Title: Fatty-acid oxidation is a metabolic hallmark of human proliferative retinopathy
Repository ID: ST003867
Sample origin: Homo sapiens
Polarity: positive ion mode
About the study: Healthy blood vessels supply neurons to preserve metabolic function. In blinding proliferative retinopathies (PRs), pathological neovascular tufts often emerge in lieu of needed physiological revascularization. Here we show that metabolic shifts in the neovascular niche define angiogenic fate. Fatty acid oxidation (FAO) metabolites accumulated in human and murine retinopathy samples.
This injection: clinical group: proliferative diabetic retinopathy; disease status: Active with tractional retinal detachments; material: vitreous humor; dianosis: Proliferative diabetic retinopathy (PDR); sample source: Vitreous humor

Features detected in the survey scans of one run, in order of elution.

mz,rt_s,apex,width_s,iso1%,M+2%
163.060,277,1.1e6,4,8,-
276.074,277,9.3e5,4,-,-
162.076,277,8.9e5,5,-,-
302.071,277,8.7e5,5,-,-
214.038,277,5.5e5,2,-,-
223.027,277,5.4e5,4,-,-
204.087,277,5.4e5,4,-,-
101.071,277,4.4e5,6,-,-
238.038,277,3.9e5,2,-,-
266.069,277,3.2e5,2,-,-
212.059,277,2.5e5,2,-,-
280.085,277,2.5e5,2,-,-
354.052,277,2.4e5,3,-,-
229.881,277,2.2e5,3,-,-
240.053,277,2.2e5,3,-,-
301.074,277,2.1e5,5,-,-
313.216,277,2.1e5,10,-,-
120.995,277,1.9e5,4,-,-
154.123,277,1.6e5,7,-,-
244.911,277,1.6e5,2,-,-
74.096,277,2.3e6,25,-,-
219.113,277,1.7e6,8,14,-
171.076,277,8.7e5,9,-,-
386.146,277,6.6e5,5,-,-
354.176,277,2.9e5,7,-,-
182.962,277,2.5e5,13,-,-
414.178,277,2.1e5,2,-,-
408.062,277,1.9e5,4,-,-
173.081,277,1.8e5,11,-,-
190.014,277,1.8e5,2,-,-
311.968,277,1.7e5,2,-,-
102.055,277,1.5e5,6,-,-
257.150,278,2.2e6,6,10,-
266.115,278,2.0e6,8,8,18
245.150,278,5.5e5,9,16,-
220.097,278,4.7e5,5,-,-
264.630,278,4.1e5,8,11,-
91.052,278,2.1e5,4,-,-
356.941,278,2.0e5,2,-,-
264.626,278,1.7e5,8,28,-
101.060,278,1.7e5,6,-,-
282.279,278,1.6e5,3,-,-
223.988,278,9.6e5,9,-,-
201.077,278,3.6e5,4,-,-
338.207,278,2.1e5,3,-,-
131.047,278,1.8e5,9,-,-
128.107,278,1.6e5,3,-,-
716.551,278,1.6e5,7,-,-
702.536,278,1.6e5,7,27,-
160.023,279,3.7e5,52,-,-
309.156,279,2.2e5,5,-,-
84.064,279,1.9e5,5,-,-
303.074,279,1.7e6,5,13,8
288.097,279,4.4e5,4,-,-
279.132,279,3.3e5,4,-,-
265.101,279,2.3e5,8,-,-
265.098,279,2.2e5,5,-,-
155.107,279,1.7e5,3,-,-
77.039,279,1.6e5,2,-,-
265.105,280,3.9e5,7,-,-
71.774,280,1.9e5,4,-,-
265.137,280,1.9e5,7,-,-
335.067,280,1.7e5,4,-,-
215.089,280,3.0e5,58,-,-
284.062,280,2.5e5,6,-,-
265.130,281,4.5e5,9,-,-
265.112,281,1.7e6,7,-,-
326.111,281,3.0e5,5,-,-
265.095,281,2.5e5,3,-,-
151.096,281,1.7e5,48,-,-
215.087,281,1.4e5,48,-,-
233.063,282,5.4e5,5,-,-
265.134,282,2.5e5,9,-,-
91.054,282,1.8e5,5,-,-
139.112,282,1.8e5,17,-,-
275.110,282,1.4e5,5,-,-
182.067,282,2.0e6,5,8,-
304.129,282,1.9e6,6,15,-
306.991,282,1.7e5,9,-,-
144.982,283,1.6e6,6,-,-
377.145,283,2.6e5,4,-,-
198.062,283,2.2e5,5,-,-
216.094,283,1.5e5,39,-,-
339.069,283,1.4e5,5,-,-
180.052,283,3.3e5,8,-,-
226.107,283,3.2e5,7,-,-
282.120,283,2.4e5,7,-,-
184.043,283,2.4e5,13,-,-
390.105,283,2.2e5,15,-,-
142.004,283,1.6e5,50,-,-
171.088,284,4.2e5,12,-,-
386.146,284,2.9e5,12,19,-
73.065,284,2.1e5,51,-,-
167.070,284,1.5e5,16,-,-
199.083,285,7.6e5,14,-,-
275.993,285,5.6e5,17,-,-
271.075,285,2.6e5,6,-,-
182.045,285,2.1e5,8,-,-
169.049,285,1.6e5,15,-,-
317.020,285,1.6e5,13,-,-
283.075,285,1.4e5,6,-,-
214.084,285,2.9e5,16,-,-
392.105,285,1.6e5,16,-,-
182.081,286,1.5e5,8,-,-
180.065,286,1.2e6,7,9,-
221.063,286,2.9e5,11,-,-
165.983,287,3.7e5,14,-,-
172.152,287,3.5e5,20,-,-
179.081,287,3.4e5,8,-,-
159.065,287,2.9e5,7,-,-
282.279,287,2.0e5,6,-,-
162.055,287,1.8e5,8,-,-
104.107,287,1.7e5,13,-,-
97.028,287,1.3e6,4,5,-
126.022,287,5.9e5,4,-,-
255.097,288,5.5e5,7,14,-
212.074,288,4.5e5,57,-,-
99.044,288,3.0e5,12,-,-
415.211,288,2.6e5,3,-,-
305.124,288,2.3e5,29,-,-
157.086,288,2.0e5,11,-,-
86.060,288,2.0e5,10,-,-
212.992,288,2.0e5,4,-,-
204.087,288,6.5e5,11,-,-
195.102,288,2.9e5,48,-,-
170.027,288,2.7e5,18,-,-
197.128,288,2.0e5,16,-,-
169.028,288,1.9e5,4,-,-
115.039,288,1.4e5,14,-,-
229.988,289,3.3e5,16,-,-
159.076,289,1.9e5,10,-,-
140.068,289,1.7e5,12,-,-
114.066,289,1.0e6,5,-,-
391.102,289,9.1e5,16,-,-
313.101,289,6.1e5,9,11,-
290.009,289,3.8e5,11,-,-
114.055,289,3.1e5,9,-,-
81.033,289,2.1e5,12,-,-
172.133,289,1.8e5,6,-,-
127.039,290,1.7e6,10,7,-
97.028,290,1.6e6,6,-,-
109.028,290,7.6e5,10,-,-
284.107,290,2.6e5,6,-,-
233.956,290,1.7e5,5,-,-
77.039,290,1.5e5,4,-,-
410.051,290,6.4e5,11,-,-
383.116,290,5.9e5,10,14,-
89.060,290,2.6e5,54,-,-
214.094,290,2.5e5,16,-,-
186.076,290,2.2e5,10,23,-
281.030,290,1.9e5,12,-,-
395.095,290,1.9e5,10,-,-
126.055,290,1.7e5,11,-,-
155.974,290,1.7e5,7,-,-
160.097,291,1.4e6,2,-,-
365.105,291,5.1e5,18,13,-
98.512,291,4.9e5,5,-,-
154.990,291,2.3e5,6,-,-
110.020,291,7.4e5,6,-,-
305.086,291,7.4e5,6,11,-
244.079,291,7.1e5,12,-,-
354.072,291,6.9e5,4,16,-
627.535,291,4.6e5,4,55,-
200.044,291,2.4e5,9,-,-
174.953,291,1.6e5,7,-,-
294.003,291,1.5e5,12,-,-
283.104,292,2.3e6,7,-,-
261.098,292,1.2e6,8,14,13
172.956,292,4.1e5,8,-,-
170.056,292,2.7e5,7,-,-
304.098,292,2.5e5,9,-,-
264.087,292,2.4e5,8,-,-
152.058,292,2.3e5,7,-,-
133.086,292,1.9e5,8,-,-
167.091,292,1.8e5,7,-,-
152.071,292,8.7e5,2,-,-
415.211,292,6.7e5,3,-,-
219.088,292,4.3e5,2,-,-
390.139,292,3.8e5,10,-,-
302.098,292,3.8e5,7,-,-
119.086,292,3.2e5,3,-,-
169.036,292,2.8e5,2,-,-
187.060,292,1.5e5,7,-,-
111.044,292,1.4e5,21,-,-
211.108,293,2.9e5,6,-,-
207.138,293,1.6e5,8,-,-
141.091,293,1.6e5,24,-,-
163.060,293,1.2e6,15,6,-
257.226,293,6.9e5,7,22,-
113.964,293,2.1e5,6,-,-
256.175,293,2.0e5,7,-,-
161.096,293,1.7e5,48,-,-
130.086,293,1.7e5,32,-,-
131.930,293,1.4e5,7,-,-
142.086,294,6.3e5,5,-,-
154.123,294,4.1e5,16,-,-
138.043,294,3.3e5,5,-,-
182.102,294,2.6e5,10,-,-
223.081,294,2.0e5,15,-,-
133.050,294,1.9e5,6,-,-
212.092,294,1.6e5,8,-,-
79.021,294,6.5e5,6,-,-
324.080,294,5.2e5,7,13,9
257.113,294,4.4e5,7,14,-
87.044,294,3.7e5,13,-,-
143.107,294,3.6e5,9,-,-
230.102,294,2.9e5,9,-,-
535.288,294,2.2e5,6,-,-
248.113,294,2.0e5,8,-,-
269.088,294,2.0e5,5,-,-
193.071,294,1.5e5,6,-,-
303.095,295,1.7e6,8,-,-
214.155,295,1.3e6,15,11,-
122.024,295,4.0e5,6,-,-
140.034,295,3.3e5,6,-,-
272.090,295,1.6e5,5,-,-
165.076,296,9.4e5,9,6,-
189.087,296,6.7e5,5,-,-
359.131,296,3.2e5,6,18,-
112.050,296,2.8e5,6,-,-
190.090,296,1.9e5,4,-,-
459.129,296,1.8e5,6,-,-
244.093,296,4.4e5,5,11,-
133.101,296,4.3e5,6,15,-
147.065,296,3.0e5,10,-,-
120.065,296,2.9e5,10,-,-
119.070,296,2.7e5,10,-,-
110.035,296,2.6e5,6,-,-
347.095,296,2.3e5,8,-,-
259.104,297,2.3e6,5,9,-
277.089,297,1.1e6,5,10,-
127.061,297,8.2e5,5,-,-
291.070,297,8.0e5,5,11,-
307.026,297,2.5e5,5,-,-
242.077,297,1.7e5,5,-,-
234.145,297,1.6e5,4,-,-
141.110,297,1.5e5,36,-,-
293.074,297,1.9e6,4,11,-
261.095,297,4.7e5,4,-,-
103.039,297,2.4e5,10,-,-
375.114,297,1.8e5,13,-,-
233.063,298,9.6e5,5,7,-
199.108,298,2.1e5,7,-,-
254.147,298,1.9e5,6,-,-
194.115,298,1.7e5,4,-,-
217.107,298,7.6e5,75,-,-
200.972,298,1.7e5,33,-,-
364.121,298,1.7e5,2,-,-
219.026,298,1.4e5,8,-,-
162.076,299,1.1e6,24,-,-
211.069,299,2.0e5,5,-,-
245.074,299,1.9e5,5,-,-
123.092,299,6.8e5,40,-,-
281.086,299,4.8e5,4,11,-
266.075,299,3.6e5,5,10,-
214.084,299,2.7e5,17,-,-
228.084,299,2.3e5,6,-,-
210.134,299,2.1e5,8,-,-
187.058,300,7.9e5,9,6,-
207.059,300,5.4e5,26,-,-
449.149,300,2.8e5,3,22,-
185.092,300,1.6e5,6,-,-
119.016,301,1.2e6,7,5,-
336.070,301,6.3e5,2,-,-
76.039,301,1.4e5,9,-,-
137.027,301,1.5e6,7,5,5
348.069,301,3.4e5,13,17,-
128.107,301,2.1e5,13,-,-
73.028,301,1.9e5,8,-,-
301.139,302,3.1e5,7,13,-
371.101,302,2.2e5,43,-,-
358.143,303,2.3e6,7,-,-
184.058,303,3.4e5,9,-,-
159.009,303,1.5e5,7,-,-
323.121,303,1.6e5,5,-,-
295.075,304,4.1e5,6,-,-
225.069,304,2.1e5,7,-,-
351.041,304,2.0e5,6,-,-
208.043,304,4.1e5,7,13,-
359.146,304,3.5e5,7,-,-
271.075,304,3.1e5,6,-,-
171.113,304,1.7e5,4,-,-
268.104,305,2.1e6,5,12,-
265.118,305,1.3e6,3,-,-
364.121,306,1.1e6,2,-,-
342.139,306,5.1e5,6,-,-
245.074,306,2.9e5,2,-,-
180.087,306,2.4e5,3,-,-
77.039,306,1.6e5,16,-,-
369.152,306,1.5e5,8,-,-
177.066,307,4.2e5,5,12,-
141.000,307,2.0e6,11,-,-
132.044,307,2.7e5,12,-,-
199.108,307,1.7e5,7,-,-
451.164,308,5.7e5,3,18,-
298.115,308,4.7e5,6,13,-
320.096,308,3.5e5,5,-,-
273.048,308,2.5e5,6,-,-
234.085,308,2.4e5,5,-,-
287.085,308,1.9e5,8,-,-
183.113,309,1.1e6,5,9,-
124.076,309,1.5e5,5,-,-
195.076,309,1.5e5,5,-,-
166.072,309,4.2e5,6,-,-
217.118,309,3.7e5,7,-,-
247.065,309,1.4e5,7,-,-
212.103,310,1.5e5,5,-,-
156.048,310,1.5e5,8,-,-
109.032,311,5.3e5,5,-,-
247.079,311,2.9e5,8,-,-
189.073,311,1.9e5,8,-,-
391.117,311,9.1e5,8,15,-
352.232,311,3.1e5,4,15,-
270.218,311,1.9e5,3,-,-
433.332,311,1.5e5,4,36,-
227.212,312,1.8e5,4,-,-
141.959,312,1.3e6,8,-,-
374.090,312,5.0e5,8,-,-
261.094,312,4.0e5,8,-,-
114.066,312,2.1e5,4,-,-
151.061,312,2.1e5,6,-,-
261.098,312,2.0e5,4,-,-
227.175,312,1.9e5,5,-,-
141.102,312,1.6e5,5,-,-
396.072,313,1.7e6,8,15,4
201.984,313,1.2e6,3,-,-
116.071,313,1.0e6,5,4,-
412.046,313,1.5e5,7,-,-
215.064,314,1.1e6,6,7,-
214.084,314,2.7e5,21,-,-
193.082,314,1.8e5,6,-,-
146.980,315,1.2e6,63,-,-
382.057,315,3.8e5,7,17,-
120.011,315,3.7e5,8,-,-
293.074,315,3.6e5,6,11,-
146.081,315,3.3e5,5,-,-
144.009,315,1.6e5,7,-,-
201.984,315,1.8e6,7,4,8
216.085,315,1.4e6,57,-,-
139.050,315,5.7e5,6,8,-
184.043,315,4.2e5,10,-,-
113.964,316,1.9e6,3,-,-
138.995,316,1.5e6,3,-,-
154.990,316,1.4e6,3,-,-
131.930,316,1.0e6,3,-,-
139.988,316,6.9e5,3,-,-
89.507,316,4.4e5,2,-,-
162.076,316,3.4e5,2,-,-
133.927,316,3.1e5,3,-,-
191.962,316,2.9e5,3,-,-
140.962,316,2.7e5,3,-,-
140.996,316,2.3e5,3,-,-
342.139,316,2.2e5,2,-,-
155.974,316,1.5e5,4,-,-
181.988,316,3.5e5,3,-,-
216.973,316,1.7e5,6,-,-
133.086,316,1.5e5,9,-,-
184.985,317,7.4e5,3,-,-
111.020,317,5.5e5,3,-,-
183.988,317,4.4e5,8,-,-
110.522,317,3.7e5,2,-,-
213.983,317,3.3e5,3,-,-
186.981,317,2.8e5,3,-,-
112.018,317,2.3e5,3,-,-
97.514,317,2.1e5,2,-,-
109.522,317,1.9e5,2,-,-
183.986,317,1.6e5,3,-,-
224.012,317,1.6e5,8,-,-
142.962,317,1.5e5,3,-,-
451.164,318,7.6e5,3,19,-
190.050,318,4.3e5,4,10,-
128.071,318,2.2e5,5,-,-
279.095,318,1.9e5,5,-,-
125.071,318,1.7e5,15,-,-
166.072,318,8.0e5,7,-,-
188.054,318,2.5e5,4,-,-
141.000,319,1.9e6,8,-,-
186.058,319,3.1e5,4,-,-
159.969,319,5.7e5,5,-,-
364.121,319,4.7e5,6,-,-
89.507,319,3.9e5,2,-,-
109.022,319,2.8e5,3,-,-
162.076,319,2.5e5,2,-,-
405.133,319,1.8e5,8,-,-
174.957,319,1.6e5,3,-,-
298.115,319,1.5e5,5,-,-
114.091,320,1.3e6,14,6,-
178.090,321,4.7e5,4,-,-
153.058,321,1.6e5,6,-,-
114.091,321,1.4e6,8,6,-
271.075,321,3.6e5,6,13,-
181.072,321,1.9e5,5,-,-
527.849,321,1.8e5,6,-,-
245.074,322,1.4e6,6,8,-
270.095,322,3.3e5,13,-,-
167.074,322,2.2e5,5,-,-
230.102,322,1.6e5,21,-,-
486.823,322,1.4e5,10,-,-
118.065,323,1.7e6,21,-,-
272.982,323,2.3e5,7,-,-
